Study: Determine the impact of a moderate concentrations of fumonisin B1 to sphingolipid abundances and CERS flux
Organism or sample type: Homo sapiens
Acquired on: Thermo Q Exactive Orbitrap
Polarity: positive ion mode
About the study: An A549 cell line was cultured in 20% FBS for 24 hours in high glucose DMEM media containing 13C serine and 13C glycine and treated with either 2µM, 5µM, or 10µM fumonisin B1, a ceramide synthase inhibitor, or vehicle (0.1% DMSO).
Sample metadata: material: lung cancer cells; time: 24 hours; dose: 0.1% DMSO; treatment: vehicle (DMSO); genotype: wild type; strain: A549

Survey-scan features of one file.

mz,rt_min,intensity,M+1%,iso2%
826.573,12.53,2.4e6,51,-
716.560,12.55,3.3e6,51,-
811.669,12.56,3.9e7,54,46
922.787,12.56,1.0e7,65,22
776.618,12.56,4.5e6,47,16
584.525,12.57,2.5e6,36,-
770.559,12.57,2.1e6,37,-
833.651,12.58,2.8e6,53,48
549.488,12.58,2.6e6,40,-
780.592,12.58,2.5e6,53,29
772.586,12.59,1.7e7,44,22
822.638,12.59,4.9e6,55,-
631.567,12.59,2.9e6,42,-
766.575,12.59,2.2e6,48,-
814.633,12.60,1.1e8,54,15
836.615,12.60,1.2e7,47,-
760.622,12.60,4.7e6,48,13
849.774,12.60,3.7e6,29,7
977.317,12.63,1.1e7,35,6
864.649,12.63,8.3e6,58,16
960.290,12.64,1.5e7,36,6
982.272,12.64,2.0e6,42,9
754.576,12.66,1.8e7,50,16
803.665,12.66,6.1e6,55,72
773.654,12.66,3.3e6,48,25
799.670,12.70,1.3e7,45,51
831.687,12.70,3.8e6,43,-
782.652,12.70,2.9e6,53,65
704.560,12.71,4.3e6,47,17
798.639,12.72,4.4e6,49,-
804.592,12.73,2.1e6,54,-
890.665,12.76,4.8e6,57,18
748.623,12.79,1.8e7,48,13
802.633,12.79,1.0e7,51,12
877.664,12.79,2.4e6,49,16
565.567,12.80,1.4e7,40,7
770.605,12.80,2.2e6,48,-
829.681,12.80,7.1e6,51,-
758.223,12.81,1.6e7,74,53
522.598,12.81,3.8e6,35,7
730.576,12.82,3.5e7,46,15
840.649,12.82,1.2e7,53,14
589.556,12.82,2.2e6,45,9
772.622,12.83,1.8e7,50,-
780.591,12.85,8.9e6,49,20
826.677,12.85,2.5e6,-,-
794.605,12.85,2.1e6,-,-
603.573,12.86,2.1e7,38,7
568.535,12.86,1.9e7,39,7
608.528,12.86,9.4e6,38,7
332.321,12.86,4.4e6,21,-
316.290,12.86,2.6e6,19,-
848.771,12.87,6.2e6,-,-
828.648,12.88,3.5e6,55,-
798.602,12.91,3.0e6,54,54
774.638,12.92,2.8e7,50,12
817.680,12.92,2.6e6,58,83
809.652,12.93,7.0e6,59,81
787.670,12.94,5.9e7,57,79
756.591,12.94,2.4e6,50,-
812.690,12.94,2.2e6,-,-
866.664,12.96,7.4e6,55,15
790.633,12.97,9.7e6,47,13
822.741,12.98,4.3e7,51,13
844.723,12.98,4.4e6,52,15
813.686,12.99,1.9e8,60,85
835.667,12.99,2.1e7,54,79
848.653,13.01,2.3e6,55,-
609.631,13.03,2.8e7,43,9
627.642,13.03,1.6e7,42,9
608.625,13.03,2.3e6,-,-
649.624,13.04,5.8e6,45,11
551.504,13.05,7.1e6,39,9
586.541,13.05,5.4e6,43,8
591.496,13.06,2.3e6,45,9
774.602,13.07,5.1e6,46,43
824.653,13.08,3.2e6,52,14
816.649,13.11,2.4e7,48,13
838.631,13.12,3.1e6,54,7
800.618,13.17,2.3e6,55,66
612.557,13.18,1.4e7,40,8
577.520,13.18,1.2e7,39,7
617.512,13.18,7.5e6,38,7
898.787,13.18,5.8e6,61,18
839.701,13.18,3.4e6,57,76
339.290,13.18,2.6e6,19,-
789.686,13.20,5.2e6,53,99
842.664,13.22,1.3e7,51,14
782.607,13.24,3.2e6,49,17
817.708,13.27,1.3e7,43,12
801.686,13.28,1.5e7,55,77
655.604,13.28,2.6e7,44,10
831.698,13.28,1.8e7,45,66
660.559,13.28,1.0e7,41,-
368.321,13.28,2.1e6,25,-
638.576,13.29,1.1e7,35,7
620.566,13.29,5.9e6,39,9
828.694,13.31,1.9e7,61,91
810.683,13.31,1.2e7,58,91
850.674,13.31,7.6e6,58,87
648.630,13.31,3.9e6,51,82
832.242,13.34,1.2e7,82,62
948.803,13.34,9.7e6,62,20
603.535,13.34,3.1e6,40,8
827.701,13.35,4.6e6,-,-
892.681,13.38,2.9e6,52,-
868.680,13.41,4.4e6,54,-
758.607,13.45,2.8e6,50,16
846.758,13.46,3.1e6,54,-
568.535,13.46,2.5e6,-,-
841.803,13.47,2.7e7,58,16
593.599,13.47,1.0e7,40,7
369.352,13.47,4.8e6,30,4
836.687,13.51,3.4e6,-,-
834.681,13.51,2.7e6,61,-
796.694,13.51,2.6e6,46,11
814.706,13.52,6.1e6,-,-
812.699,13.52,4.7e6,59,-
794.688,13.52,2.0e6,65,-
631.604,13.53,3.2e7,41,9
636.559,13.53,1.5e7,38,8
344.321,13.53,6.1e6,22,-
596.567,13.54,2.5e7,42,8
332.321,13.54,5.9e6,21,-
540.504,13.54,2.9e6,36,8
725.694,13.54,2.2e6,52,17
785.740,13.55,2.5e7,51,14
681.620,13.55,1.5e7,42,10
664.593,13.55,6.4e6,42,10
686.575,13.55,6.3e6,44,9
874.787,13.55,5.3e6,62,20
508.546,13.55,3.4e6,38,7
790.695,13.55,2.7e6,-,-
802.670,13.59,3.6e6,51,13
894.696,13.59,2.2e6,49,-
815.701,13.62,9.6e7,61,94
837.683,13.62,1.6e7,59,97
841.716,13.69,7.4e6,63,92
637.663,13.70,4.5e7,45,10
655.673,13.70,3.1e7,44,9
677.655,13.70,1.5e7,43,11
636.657,13.70,3.6e6,-,-
619.652,13.70,2.1e6,48,14
654.667,13.71,2.5e6,-,-
632.626,13.73,7.6e6,39,7
630.619,13.73,5.0e6,58,-
648.630,13.73,3.5e6,52,-
650.636,13.74,4.7e6,39,9
672.618,13.74,2.6e6,41,8
852.803,13.76,5.1e6,-,-
614.573,13.76,5.7e6,40,10
579.536,13.77,6.9e6,41,6
619.528,13.78,3.6e6,-,-
853.806,13.79,3.0e6,30,8
844.681,13.80,7.1e6,53,12
906.261,13.88,6.3e6,87,73
870.696,13.92,9.6e6,57,16
640.589,13.92,5.0e6,41,9
605.551,13.93,4.0e6,41,8
645.544,13.93,3.0e6,42,8
819.724,13.96,3.5e6,41,10
924.803,13.97,1.0e7,66,21
668.647,14.00,2.4e6,35,7
650.637,14.01,5.5e6,38,5
648.630,14.01,3.3e6,62,-
690.629,14.01,2.1e6,40,9
829.717,14.03,2.3e6,57,98
896.712,14.05,2.2e6,57,19
920.712,14.12,2.5e6,58,-
376.396,14.14,3.6e6,30,4
675.679,14.14,2.6e6,47,-
369.352,14.26,9.4e6,30,-
673.590,14.26,5.2e6,48,-
668.635,14.29,7.1e6,50,13
536.577,14.37,2.9e6,40,6
634.641,14.47,1.7e7,41,9
652.652,14.47,1.0e7,40,10
632.635,14.47,9.1e6,64,-
674.633,14.47,6.8e6,38,8
650.645,14.47,5.8e6,66,-
672.627,14.47,3.8e6,62,-
1390.977,14.47,2.8e6,84,38
845.739,14.48,2.2e6,44,13
980.279,14.49,3.9e6,91,78
843.732,14.49,2.1e6,-,-
832.671,14.56,2.5e6,50,12
846.695,14.56,2.3e6,48,15
565.603,14.61,5.0e6,41,7
867.818,14.65,2.1e7,60,18
872.773,14.65,2.8e6,57,-
873.714,14.68,3.2e6,-,-
1416.993,14.70,3.6e6,90,37
872.711,14.71,6.4e6,-,-
647.459,14.76,5.0e6,43,9
898.727,14.77,5.7e6,54,16
880.719,14.84,3.4e6,66,-
880.824,14.90,2.3e6,-,-
1443.008,14.93,2.2e6,89,42
825.775,14.94,4.0e6,29,-
878.818,14.97,1.2e7,61,-
